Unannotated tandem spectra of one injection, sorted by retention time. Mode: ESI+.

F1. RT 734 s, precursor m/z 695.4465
BEGIN PEAKS
Ion at 695.4448, int. 52
Ion at 693.4722, int. 15
Ion at 692.9653, int. 17
Ion at 657.3671, int. 17
Ion at 558.4230, int. 19
Ion at 557.4178, int. 52
Ion at 514.3958, int. 40
Ion at 513.3936, int. 100
Ion at 480.7537, int. 23
Ion at 480.2535, int. 50
Ion at 478.2762, int. 12
Ion at 320.6862, int. 12
Ion at 320.1803, int. 15
Ion at 298.1693, int. 29
Ion at 293.1391, int. 38
Ion at 276.1556, int. 28
Ion at 254.1410, int. 36
Ion at 249.1123, int. 36
Ion at 232.1288, int. 22
Ion at 221.1366, int. 20
Ion at 188.1048, int. 13
Ion at 177.1111, int. 47
Ion at 166.0894, int. 14
Ion at 163.1112, int. 14
Ion at 149.0959, int. 96
Ion at 144.0768, int. 33
Ion at 133.0857, int. 61
Ion at 99.0427, int. 20
END PEAKS

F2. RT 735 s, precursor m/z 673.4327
BEGIN PEAKS
Ion at 673.4288, int. 18
Ion at 657.3641, int. 16
Ion at 613.3405, int. 16
Ion at 558.4208, int. 25
Ion at 557.4183, int. 38
Ion at 514.3969, int. 20
Ion at 513.3930, int. 100
Ion at 458.7417, int. 17
Ion at 458.2398, int. 25
Ion at 457.7298, int. 11
Ion at 455.7641, int. 13
Ion at 320.1805, int. 20
Ion at 298.1669, int. 21
Ion at 293.1376, int. 38
Ion at 276.1545, int. 27
Ion at 254.1413, int. 14
Ion at 249.1120, int. 47
Ion at 232.1294, int. 14
Ion at 221.1377, int. 14
Ion at 210.1153, int. 14
Ion at 188.1023, int. 11
Ion at 177.1114, int. 38
Ion at 166.0899, int. 25
Ion at 150.0988, int. 15
Ion at 149.0956, int. 84
Ion at 144.0769, int. 26
Ion at 133.0849, int. 43
Ion at 99.0440, int. 13
END PEAKS

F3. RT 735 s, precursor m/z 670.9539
BEGIN PEAKS
Ion at 670.9567, int. 16
Ion at 558.4285, int. 14
Ion at 557.4187, int. 32
Ion at 514.3951, int. 27
Ion at 513.3938, int. 78
Ion at 467.2454, int. 10
Ion at 458.7387, int. 15
Ion at 458.2399, int. 24
Ion at 455.7654, int. 20
Ion at 320.1826, int. 13
Ion at 298.1674, int. 14
Ion at 294.1396, int. 12
Ion at 293.1377, int. 41
Ion at 276.1543, int. 23
Ion at 254.1411, int. 22
Ion at 249.1115, int. 28
Ion at 232.1285, int. 16
Ion at 221.1351, int. 13
Ion at 177.1112, int. 28
Ion at 167.1058, int. 9
Ion at 166.0936, int. 11
Ion at 163.1109, int. 11
Ion at 150.1002, int. 14
Ion at 149.0958, int. 100
Ion at 145.0495, int. 10
Ion at 144.0766, int. 16
Ion at 133.0852, int. 46
Ion at 99.0445, int. 15
END PEAKS

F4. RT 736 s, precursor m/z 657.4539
BEGIN PEAKS
Ion at 657.4562, int. 45
Ion at 655.3489, int. 12
Ion at 652.4195, int. 11
Ion at 651.9218, int. 31
Ion at 651.4191, int. 41
Ion at 649.4411, int. 14
Ion at 648.9412, int. 15
Ion at 613.3392, int. 10
Ion at 611.3224, int. 11
Ion at 557.4177, int. 21
Ion at 514.3965, int. 10
Ion at 513.3928, int. 34
Ion at 436.7325, int. 8
Ion at 436.2293, int. 15
Ion at 293.1372, int. 34
Ion at 250.1138, int. 8
Ion at 249.1120, int. 41
Ion at 247.0963, int. 10
Ion at 221.1383, int. 12
Ion at 188.1024, int. 10
Ion at 177.1114, int. 23
Ion at 166.0899, int. 19
Ion at 163.1111, int. 9
Ion at 150.0994, int. 9
Ion at 149.0958, int. 100
Ion at 144.0764, int. 30
Ion at 133.0856, int. 32
Ion at 99.0435, int. 15
END PEAKS

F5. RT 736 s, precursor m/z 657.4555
BEGIN PEAKS
Ion at 657.4549, int. 49
Ion at 655.3519, int. 15
Ion at 652.4225, int. 11
Ion at 651.9197, int. 34
Ion at 651.4212, int. 54
Ion at 649.9414, int. 8
Ion at 649.4431, int. 15
Ion at 648.9445, int. 21
Ion at 613.3393, int. 9
Ion at 569.3141, int. 9
Ion at 557.4200, int. 19
Ion at 514.3949, int. 16
Ion at 513.3931, int. 40
Ion at 436.2276, int. 21
Ion at 433.7479, int. 9
Ion at 293.1383, int. 43
Ion at 276.1566, int. 9
Ion at 249.1121, int. 47
Ion at 221.1353, int. 12
Ion at 188.1027, int. 11
Ion at 177.1119, int. 30
Ion at 166.0897, int. 15
Ion at 165.0912, int. 10
Ion at 163.1107, int. 12
Ion at 149.0961, int. 100
Ion at 144.0768, int. 30
Ion at 133.0856, int. 39
Ion at 99.0439, int. 13
END PEAKS

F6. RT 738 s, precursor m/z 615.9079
BEGIN PEAKS
Ion at 615.9059, int. 100
Ion at 613.4721, int. 22
Ion at 608.3939, int. 19
Ion at 607.8973, int. 53
Ion at 607.3923, int. 41
Ion at 569.3163, int. 20
Ion at 567.2982, int. 29
Ion at 557.4189, int. 23
Ion at 514.3958, int. 17
Ion at 513.3918, int. 58
Ion at 474.2464, int. 20
Ion at 392.7050, int. 15
Ion at 392.2036, int. 18
Ion at 391.1980, int. 26
Ion at 333.2385, int. 62
Ion at 298.1694, int. 22
Ion at 293.1382, int. 55
Ion at 276.1549, int. 16
Ion at 254.1409, int. 16
Ion at 249.1121, int. 53
Ion at 221.1367, int. 17
Ion at 188.1019, int. 16
Ion at 177.1116, int. 34
Ion at 166.0901, int. 21
Ion at 150.0991, int. 19
Ion at 149.0958, int. 74
Ion at 144.0771, int. 35
Ion at 133.0842, int. 35
END PEAKS

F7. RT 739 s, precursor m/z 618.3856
BEGIN PEAKS
Ion at 618.3851, int. 100
Ion at 616.4971, int. 8
Ion at 616.4083, int. 13
Ion at 615.9072, int. 11
Ion at 615.4960, int. 10
Ion at 611.3239, int. 2
Ion at 607.8936, int. 4
Ion at 607.3939, int. 4
Ion at 567.2977, int. 3
Ion at 514.3973, int. 2
Ion at 513.3939, int. 5
Ion at 474.2432, int. 3
Ion at 392.2008, int. 4
Ion at 333.2375, int. 5
Ion at 293.1401, int. 4
Ion at 254.1446, int. 2
Ion at 249.1115, int. 6
Ion at 221.1377, int. 3
Ion at 221.1168, int. 2
Ion at 210.1153, int. 2
Ion at 188.1051, int. 2
Ion at 177.1111, int. 4
Ion at 166.0917, int. 2
Ion at 165.0919, int. 2
Ion at 149.0965, int. 14
Ion at 144.0741, int. 4
Ion at 133.0848, int. 4
Ion at 99.0452, int. 2
END PEAKS

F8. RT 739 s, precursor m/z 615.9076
BEGIN PEAKS
Ion at 615.9081, int. 100
Ion at 613.4719, int. 13
Ion at 608.4011, int. 16
Ion at 607.8941, int. 40
Ion at 607.3907, int. 53
Ion at 604.9118, int. 13
Ion at 567.2968, int. 15
Ion at 557.4135, int. 11
Ion at 525.2881, int. 12
Ion at 514.3994, int. 17
Ion at 513.3940, int. 35
Ion at 474.2434, int. 16
Ion at 419.1642, int. 13
Ion at 392.7045, int. 12
Ion at 392.1993, int. 25
Ion at 391.1918, int. 16
Ion at 333.2405, int. 33
Ion at 293.1388, int. 45
Ion at 254.1424, int. 22
Ion at 249.1120, int. 47
Ion at 232.1281, int. 18
Ion at 221.1390, int. 16
Ion at 210.1156, int. 13
Ion at 177.1119, int. 22
Ion at 149.0950, int. 89
Ion at 144.0767, int. 26
Ion at 133.0857, int. 33
Ion at 99.0441, int. 17
END PEAKS

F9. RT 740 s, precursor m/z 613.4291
BEGIN PEAKS
Ion at 611.4651, int. 63
Ion at 608.3929, int. 24
Ion at 607.8932, int. 34
Ion at 607.3948, int. 43
Ion at 604.9180, int. 21
Ion at 567.2996, int. 46
Ion at 514.3973, int. 31
Ion at 513.3934, int. 83
Ion at 474.2418, int. 38
Ion at 392.2004, int. 33
Ion at 391.1909, int. 33
Ion at 333.2394, int. 73
Ion at 311.2573, int. 51
Ion at 298.1656, int. 49
Ion at 293.1392, int. 83
Ion at 279.2340, int. 24
Ion at 276.1557, int. 41
Ion at 254.1400, int. 60
Ion at 249.1139, int. 63
Ion at 232.1283, int. 33
Ion at 177.1103, int. 26
Ion at 166.0887, int. 33
Ion at 163.1134, int. 28
Ion at 149.0972, int. 100
Ion at 144.0779, int. 24
Ion at 133.0866, int. 54
Ion at 113.0605, int. 30
Ion at 99.0435, int. 28
END PEAKS

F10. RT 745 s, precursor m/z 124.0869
BEGIN PEAKS
Ion at 124.0864, int. 100
Ion at 105.9511, int. 7
END PEAKS

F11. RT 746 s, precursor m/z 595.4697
BEGIN PEAKS
Ion at 595.4682, int. 100
Ion at 431.3511, int. 6
Ion at 310.3231, int. 5
Ion at 301.2269, int. 5
Ion at 297.2789, int. 21
Ion at 297.2393, int. 11
Ion at 283.2630, int. 6
Ion at 265.2556, int. 7
Ion at 247.2456, int. 5
Ion at 166.0991, int. 8
Ion at 135.1161, int. 6
Ion at 124.0851, int. 8
END PEAKS

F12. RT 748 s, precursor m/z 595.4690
BEGIN PEAKS
Ion at 595.4697, int. 100
Ion at 593.5073, int. 4
Ion at 297.2797, int. 13
Ion at 283.2637, int. 9
Ion at 279.2256, int. 4
Ion at 247.2389, int. 4
Ion at 166.0982, int. 9
Ion at 153.1328, int. 7
Ion at 97.0627, int. 4
END PEAKS

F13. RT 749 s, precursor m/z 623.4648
BEGIN PEAKS
Ion at 623.4640, int. 100
Ion at 621.5262, int. 21
Ion at 621.4504, int. 13
Ion at 620.5249, int. 28
Ion at 619.5205, int. 9
Ion at 603.5004, int. 6
Ion at 540.0093, int. 11
Ion at 331.2165, int. 6
Ion at 330.2070, int. 8
Ion at 287.1566, int. 8
Ion at 277.2190, int. 6
Ion at 266.2783, int. 5
Ion at 231.1326, int. 13
Ion at 159.1187, int. 5
Ion at 145.0579, int. 8
Ion at 109.0981, int. 8
END PEAKS

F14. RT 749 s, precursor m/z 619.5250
BEGIN PEAKS
Ion at 619.5242, int. 100
Ion at 617.5081, int. 91
Ion at 616.4930, int. 13
Ion at 602.4857, int. 6
Ion at 585.4841, int. 16
Ion at 539.9990, int. 7
Ion at 487.3790, int. 6
Ion at 337.1690, int. 8
Ion at 327.1873, int. 8
Ion at 323.2523, int. 15
Ion at 322.2421, int. 5
Ion at 321.2411, int. 19
Ion at 293.2467, int. 6
Ion at 293.1552, int. 8
Ion at 273.1507, int. 8
Ion at 179.1491, int. 5
Ion at 175.1356, int. 6
Ion at 151.1474, int. 5
Ion at 131.0838, int. 6
END PEAKS

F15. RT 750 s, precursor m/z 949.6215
BEGIN PEAKS
Ion at 949.6195, int. 100
Ion at 947.6379, int. 7
Ion at 945.6735, int. 7
Ion at 944.6556, int. 6
Ion at 558.4167, int. 8
Ion at 557.4169, int. 10
Ion at 233.1761, int. 7
END PEAKS

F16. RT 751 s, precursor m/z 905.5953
BEGIN PEAKS
Ion at 905.5972, int. 100
Ion at 903.7500, int. 3
Ion at 903.6509, int. 5
Ion at 903.1178, int. 7
Ion at 902.6409, int. 8
Ion at 901.6471, int. 11
Ion at 558.4158, int. 6
Ion at 557.4226, int. 6
Ion at 514.3950, int. 4
Ion at 189.0742, int. 5
Ion at 150.0977, int. 3
Ion at 149.0931, int. 4
END PEAKS

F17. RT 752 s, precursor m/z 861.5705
BEGIN PEAKS
Ion at 861.5701, int. 100
Ion at 858.6154, int. 3
Ion at 858.0503, int. 2
Ion at 857.6106, int. 4
Ion at 309.2781, int. 5
Ion at 261.1696, int. 2
Ion at 242.2767, int. 2
Ion at 151.1050, int. 2
Ion at 149.0984, int. 3
Ion at 145.0518, int. 2
Ion at 117.0908, int. 2
END PEAKS

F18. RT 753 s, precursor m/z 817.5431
BEGIN PEAKS
Ion at 817.5451, int. 100
Ion at 814.6111, int. 3
Ion at 814.5717, int. 3
Ion at 814.5076, int. 2
Ion at 813.5985, int. 5
Ion at 798.5389, int. 5
Ion at 683.9539, int. 3
Ion at 647.5478, int. 2
Ion at 625.4730, int. 2
Ion at 583.5682, int. 2
Ion at 558.4260, int. 2
Ion at 515.3970, int. 2
Ion at 514.3973, int. 3
Ion at 365.1899, int. 3
Ion at 283.2678, int. 4
Ion at 239.2368, int. 3
END PEAKS

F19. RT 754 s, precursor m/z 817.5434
BEGIN PEAKS
Ion at 817.5448, int. 100
Ion at 814.5989, int. 4
Ion at 813.5914, int. 6
Ion at 796.5630, int. 3
Ion at 558.4058, int. 3
Ion at 283.2617, int. 5
Ion at 149.0954, int. 5
Ion at 99.0426, int. 2
END PEAKS

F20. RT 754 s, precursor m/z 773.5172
BEGIN PEAKS
Ion at 773.5186, int. 100
Ion at 770.5786, int. 1
Ion at 605.5015, int. 1
Ion at 604.5047, int. 5
Ion at 603.4966, int. 9
Ion at 558.4386, int. 2
Ion at 507.2182, int. 1
Ion at 345.2312, int. 1
Ion at 343.2256, int. 1
Ion at 321.2426, int. 1
Ion at 299.0633, int. 1
Ion at 164.1158, int. 1
Ion at 152.0933, int. 1
Ion at 149.0929, int. 2
Ion at 145.0463, int. 2
END PEAKS

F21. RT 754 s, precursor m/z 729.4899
BEGIN PEAKS
Ion at 729.4910, int. 100
Ion at 463.1953, int. 2
Ion at 233.1744, int. 1
Ion at 149.0933, int. 2
END PEAKS

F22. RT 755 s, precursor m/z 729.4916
BEGIN PEAKS
Ion at 729.4916, int. 100
Ion at 727.9690, int. 2
Ion at 727.5536, int. 2
Ion at 727.4584, int. 2
Ion at 695.5462, int. 3
Ion at 677.5449, int. 2
Ion at 463.1953, int. 2
Ion at 416.3075, int. 2
Ion at 340.2802, int. 2
Ion at 339.2639, int. 2
Ion at 283.2669, int. 3
Ion at 145.0504, int. 3
Ion at 133.0831, int. 3
END PEAKS

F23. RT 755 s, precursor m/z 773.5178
BEGIN PEAKS
Ion at 773.5190, int. 100
Ion at 604.4977, int. 3
Ion at 603.5007, int. 5
Ion at 321.2465, int. 7
Ion at 184.0741, int. 3
END PEAKS

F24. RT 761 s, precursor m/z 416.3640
BEGIN PEAKS
Ion at 416.3632, int. 100
Ion at 205.1180, int. 5
Ion at 191.1070, int. 12
Ion at 177.0902, int. 7
Ion at 163.0799, int. 8
Ion at 152.0803, int. 17
Ion at 151.0750, int. 89
Ion at 150.0680, int. 9
Ion at 147.1177, int. 3
Ion at 123.0784, int. 4
Ion at 107.0495, int. 4
END PEAKS

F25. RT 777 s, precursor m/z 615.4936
BEGIN PEAKS
Ion at 615.4943, int. 100
Ion at 613.5639, int. 7
Ion at 613.4773, int. 50
Ion at 612.5058, int. 6
Ion at 612.4656, int. 5
Ion at 601.4814, int. 8
Ion at 383.3322, int. 5
Ion at 337.1732, int. 4
Ion at 333.2403, int. 8
Ion at 321.2421, int. 6
Ion at 177.1631, int. 7
END PEAKS

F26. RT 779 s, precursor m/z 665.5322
BEGIN PEAKS
Ion at 665.5323, int. 100
Ion at 663.5042, int. 9
Ion at 662.5138, int. 8
Ion at 646.5993, int. 4
END PEAKS

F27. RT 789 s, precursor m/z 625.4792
BEGIN PEAKS
Ion at 625.4788, int. 100
Ion at 623.4623, int. 22
Ion at 622.0165, int. 7
Ion at 101.0709, int. 6
END PEAKS

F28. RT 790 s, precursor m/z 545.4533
BEGIN PEAKS
Ion at 545.5825, int. 6
Ion at 545.5156, int. 7
Ion at 545.4522, int. 100
Ion at 545.3596, int. 5
END PEAKS

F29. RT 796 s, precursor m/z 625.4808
BEGIN PEAKS
Ion at 625.4819, int. 100
Ion at 623.4653, int. 22
Ion at 622.5413, int. 3
Ion at 622.0319, int. 5
Ion at 605.5156, int. 4
Ion at 573.4818, int. 4
Ion at 345.2397, int. 3
Ion at 330.2209, int. 6
Ion at 261.1744, int. 5
END PEAKS

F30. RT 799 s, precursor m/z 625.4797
BEGIN PEAKS
Ion at 625.4808, int. 100
Ion at 623.5653, int. 4
Ion at 623.4700, int. 14
Ion at 622.0236, int. 7
Ion at 605.5162, int. 5
Ion at 331.2289, int. 4
Ion at 299.2580, int. 3
Ion at 203.1255, int. 6
Ion at 157.1272, int. 3
END PEAKS

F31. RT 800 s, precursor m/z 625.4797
BEGIN PEAKS
Ion at 625.4788, int. 100
Ion at 623.5788, int. 5
Ion at 623.4629, int. 16
Ion at 582.5597, int. 4
Ion at 413.9792, int. 5
END PEAKS

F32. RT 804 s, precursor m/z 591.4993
BEGIN PEAKS
Ion at 591.4992, int. 100
Ion at 589.5703, int. 2
Ion at 589.4830, int. 21
Ion at 589.3718, int. 2
Ion at 589.2385, int. 3
Ion at 588.6018, int. 4
Ion at 588.5551, int. 3
Ion at 333.2398, int. 3
Ion at 323.2557, int. 9
Ion at 313.2802, int. 2
Ion at 310.3096, int. 8
Ion at 296.2248, int. 2
Ion at 295.2277, int. 7
Ion at 269.0637, int. 3
END PEAKS

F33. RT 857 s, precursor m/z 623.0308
BEGIN PEAKS
Ion at 623.0320, int. 100
Ion at 540.0044, int. 87
Ion at 477.9864, int. 36
Ion at 476.9915, int. 19
Ion at 476.0025, int. 28
Ion at 455.9865, int. 28
Ion at 393.9674, int. 25
Ion at 351.9667, int. 18
Ion at 349.9574, int. 15
Ion at 332.9370, int. 22
Ion at 309.9420, int. 28
Ion at 269.9364, int. 21
Ion at 247.9316, int. 21
Ion at 245.9322, int. 13
END PEAKS

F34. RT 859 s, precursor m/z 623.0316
BEGIN PEAKS
Ion at 623.0310, int. 100
Ion at 558.0176, int. 17
Ion at 540.0074, int. 42
Ion at 477.9861, int. 24
Ion at 475.9943, int. 27
Ion at 455.9872, int. 23
Ion at 415.9677, int. 25
Ion at 413.9762, int. 14
Ion at 411.9840, int. 16
Ion at 393.9703, int. 48
Ion at 391.9716, int. 35
Ion at 331.9549, int. 32
Ion at 327.9672, int. 16
Ion at 311.9521, int. 29
Ion at 290.9251, int. 20
Ion at 269.9346, int. 24
END PEAKS

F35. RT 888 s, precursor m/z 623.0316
BEGIN PEAKS
Ion at 623.0285, int. 100
Ion at 558.0168, int. 21
Ion at 540.0997, int. 22
Ion at 540.0048, int. 49
Ion at 477.9851, int. 46
Ion at 475.9953, int. 35
Ion at 455.9947, int. 20
Ion at 413.9761, int. 19
Ion at 394.9591, int. 17
Ion at 393.9639, int. 66
Ion at 373.9615, int. 21
Ion at 371.9641, int. 18
Ion at 353.9524, int. 23
Ion at 351.9591, int. 18
Ion at 333.9498, int. 18
Ion at 331.9564, int. 34
Ion at 311.9440, int. 19
Ion at 309.9502, int. 27
Ion at 289.9414, int. 20
END PEAKS

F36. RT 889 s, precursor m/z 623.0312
BEGIN PEAKS
Ion at 623.0322, int. 100
Ion at 621.4854, int. 19
Ion at 558.0109, int. 51
Ion at 541.0032, int. 19
Ion at 540.0057, int. 84
Ion at 477.9877, int. 29
Ion at 475.9889, int. 27
Ion at 457.9854, int. 21
Ion at 455.9853, int. 33
Ion at 416.9678, int. 28
Ion at 415.9706, int. 26
Ion at 414.9573, int. 25
Ion at 413.9754, int. 22
Ion at 393.9753, int. 23
Ion at 373.9631, int. 28
Ion at 333.9411, int. 24
Ion at 331.9532, int. 19
Ion at 289.9484, int. 18
Ion at 287.9504, int. 26
Ion at 285.9583, int. 36
Ion at 269.9394, int. 26
END PEAKS

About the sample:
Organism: Homo sapiens
Acquired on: maXis
Study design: Fecal samples from people with cystic fibrosis were profiled by LC-MS for GNPS analysis.
Clinical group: cystic fibrosis
Material: feces
Dataset: CF Fecal study
